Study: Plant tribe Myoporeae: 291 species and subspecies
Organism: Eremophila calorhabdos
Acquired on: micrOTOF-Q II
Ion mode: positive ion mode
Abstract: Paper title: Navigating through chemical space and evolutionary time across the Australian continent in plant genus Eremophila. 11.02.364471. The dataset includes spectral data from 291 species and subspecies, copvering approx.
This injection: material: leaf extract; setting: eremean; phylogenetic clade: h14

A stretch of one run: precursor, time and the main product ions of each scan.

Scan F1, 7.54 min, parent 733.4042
313.1833 8
331.1903 100
332.1936 18
349.2003 57
350.2024 16

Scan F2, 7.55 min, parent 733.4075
313.1749 10
331.1887 100
332.1905 27
349.2004 56
350.1998 15

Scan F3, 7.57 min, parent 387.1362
123.0438 32
137.0240 14
143.0548 8
161.0587 22
181.0858 100
182.0915 12
189.0544 35
190.0613 7
195.0643 31
357.1406 11

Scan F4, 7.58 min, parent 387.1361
123.0449 34
137.0253 17
143.0493 8
149.0203 8
161.0590 30
181.0866 100
182.0910 17
189.0548 30
195.0659 18
357.1303 8

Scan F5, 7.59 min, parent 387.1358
123.0461 18
137.0266 16
143.0520 11
161.0599 25
181.0868 100
182.0913 9
189.0536 38
191.0700 6
195.0629 16
357.1256 11

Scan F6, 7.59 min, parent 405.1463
137.0238 100
138.0280 13
139.0404 15
181.0879 34
189.0554 14
202.0999 27
205.0931 15
219.1052 14
233.1171 24
326.1150 30

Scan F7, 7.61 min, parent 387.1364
123.0449 29
137.0227 12
143.0495 8
149.0238 8
161.0611 25
181.0850 100
182.0904 12
189.0551 33
195.0660 13
357.1323 9

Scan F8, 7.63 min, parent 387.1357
123.0442 15
137.0223 29
143.0483 10
161.0564 25
181.0875 100
182.0897 11
189.0561 27
191.0730 11
195.0647 18
326.1138 7

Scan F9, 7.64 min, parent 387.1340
123.0458 26
137.0251 21
143.0493 11
149.0224 5
161.0602 18
181.0853 100
182.0916 7
189.0556 26
191.0701 5
195.0659 11

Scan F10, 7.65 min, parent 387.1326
123.0431 24
137.0245 16
143.0514 16
149.0242 6
161.0603 25
181.0864 100
182.0877 14
189.0550 36
191.0673 7
195.0632 20

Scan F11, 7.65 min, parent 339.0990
123.0445 100
124.0481 5
135.0435 13
149.0237 14
173.0607 5
177.0534 16
311.0920 8

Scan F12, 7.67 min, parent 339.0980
123.0444 100
124.0466 6
135.0437 12
145.0282 7
149.0235 13
177.0529 20
311.0922 9
